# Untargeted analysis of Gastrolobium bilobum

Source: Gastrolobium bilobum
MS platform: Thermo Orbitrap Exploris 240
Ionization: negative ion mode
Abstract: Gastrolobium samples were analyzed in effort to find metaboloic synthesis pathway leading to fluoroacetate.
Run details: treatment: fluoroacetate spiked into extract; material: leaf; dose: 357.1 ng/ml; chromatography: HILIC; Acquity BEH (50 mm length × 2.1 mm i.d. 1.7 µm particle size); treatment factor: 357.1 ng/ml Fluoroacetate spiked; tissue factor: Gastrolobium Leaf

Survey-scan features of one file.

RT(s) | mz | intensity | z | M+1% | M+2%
40 | 273.0229 | 6.1e4 | - | - | -
40 | 99.9258 | 7.5e4 | - | - | -
41 | 236.9529 | 4.7e4 | - | - | -
41 | 325.0929 | 4.8e4 | - | - | -
41 | 146.0347 | 4.8e4 | - | - | -
41 | 143.9520 | 4.6e4 | - | - | -
41 | 223.0460 | 1.3e5 | - | - | -
41 | 240.0361 | 4.7e5 | - | - | -
41 | 291.0334 | 2.9e5 | 1 | 12 | -
41 | 177.0404 | 1.6e5 | - | - | -
41 | 177.9032 | 5.7e4 | - | - | -
41 | 295.1149 | 4.6e4 | - | - | -
41 | 91.0001 | 3.5e5 | - | - | -
41 | 53.0120 | 1.4e5 | - | - | -
41 | 281.0625 | 1.3e5 | - | - | -
42 | 213.0171 | 1.6e5 | - | - | -
42 | 223.0570 | 9.6e4 | - | - | -
42 | 513.0805 | 6.5e4 | - | - | -
42 | 273.8913 | 4.7e4 | - | - | -
42 | 375.0908 | 1.8e5 | - | - | -
42 | 623.0344 | 5.2e4 | - | - | -
42 | 232.1190 | 4.9e4 | - | - | -
42 | 215.0142 | 6.7e4 | - | - | -
42 | 53.0120 | 1.5e5 | - | - | -
42 | 206.0670 | 1.5e5 | - | - | -
42 | 545.0913 | 1.1e5 | 1 | 35 | -
42 | 591.0969 | 8.5e4 | - | - | -
42 | 200.0200 | 6.1e4 | - | - | -
42 | 203.9368 | 5.0e4 | - | - | -
42 | 214.1085 | 6.1e4 | - | - | -
42 | 254.0438 | 4.6e4 | - | - | -
43 | 385.1141 | 1.7e5 | 1 | 22 | -
43 | 332.0601 | 5.8e4 | - | - | -
43 | 176.0646 | 5.9e4 | - | - | -
43 | 185.9474 | 5.4e4 | - | - | -
43 | 448.1099 | 1.4e5 | - | - | -
43 | 212.0048 | 9.2e4 | - | - | -
44 | 390.8703 | 1.2e5 | 1 | 37 | -
44 | 340.1249 | 7.3e4 | - | - | -
44 | 418.0993 | 1.6e5 | - | - | -
44 | 233.9365 | 1.3e5 | - | - | -
44 | 217.1194 | 4.8e4 | - | - | -
44 | 464.1775 | 5.3e4 | - | - | -
44 | 227.0599 | 5.0e4 | - | - | -
44 | 389.1350 | 4.8e4 | - | - | -
44 | 313.1061 | 4.4e4 | - | - | -
44 | 342.8774 | 5.5e4 | - | - | -
44 | 162.0853 | 5.2e4 | - | - | -
44 | 188.9332 | 1.1e5 | - | - | -
44 | 181.0718 | 6.8e4 | - | - | -
44 | 187.0612 | 2.9e5 | 1 | 11 | -
44 | 362.8754 | 5.8e4 | - | - | -
45 | 263.0021 | 8.8e4 | - | - | -
45 | 184.9848 | 4.8e4 | - | - | -
45 | 161.0819 | 5.7e5 | - | - | -
45 | 66.0098 | 8.7e4 | - | - | -
45 | 165.0226 | 7.7e4 | - | - | -
45 | 227.0563 | 5.8e4 | - | - | -
45 | 213.8796 | 9.0e4 | - | - | -
45 | 286.0180 | 4.8e4 | - | - | -
45 | 244.0044 | 5.8e4 | - | - | -
45 | 223.9086 | 5.2e4 | - | - | -
45 | 285.9086 | 4.5e4 | - | - | -
45 | 355.1036 | 1.3e5 | - | - | -
46 | 177.0227 | 4.6e4 | - | - | -
46 | 336.0857 | 1.0e5 | - | - | -
46 | 125.0469 | 4.7e4 | - | - | -
46 | 414.1019 | 4.3e4 | - | - | -
46 | 236.0412 | 5.8e4 | - | - | -
46 | 347.1179 | 4.5e4 | - | - | -
46 | 173.0455 | 1.6e5 | - | - | -
46 | 363.1047 | 1.3e5 | - | - | -
46 | 226.0488 | 4.5e4 | - | - | -
46 | 300.1089 | 4.3e5 | - | - | -
46 | 346.1144 | 2.6e5 | - | - | -
46 | 253.0677 | 8.3e4 | - | - | -
46 | 185.8656 | 5.5e4 | - | - | -
46 | 315.8334 | 4.6e4 | - | - | -
47 | 299.9192 | 1.4e5 | - | - | -
47 | 426.1155 | 8.4e4 | - | - | -
47 | 102.9568 | 5.1e4 | - | - | -
47 | 197.9632 | 1.7e5 | - | - | -
47 | 241.8990 | 9.6e4 | - | - | -
47 | 301.1124 | 7.5e4 | - | - | -
47 | 340.0886 | 5.2e4 | - | - | -
47 | 264.9344 | 4.4e4 | - | - | -
47 | 257.8192 | 1.1e5 | - | - | -
47 | 171.8315 | 5.0e4 | - | - | -
47 | 259.8162 | 4.9e4 | - | - | -
47 | 131.0350 | 2.1e5 | - | - | -
47 | 135.0440 | 4.4e4 | - | - | -
48 | 358.1007 | 1.1e5 | - | - | -
48 | 243.8993 | 6.4e4 | - | - | -
48 | 201.9062 | 4.5e4 | - | - | -
48 | 248.9603 | 5.6e4 | - | - | -
48 | 167.8367 | 7.1e4 | - | - | -
48 | 387.1299 | 5.7e4 | - | - | -
48 | 128.9596 | 1.7e5 | - | - | -
48 | 326.9034 | 7.7e4 | - | - | -
48 | 404.1199 | 4.5e4 | - | - | -
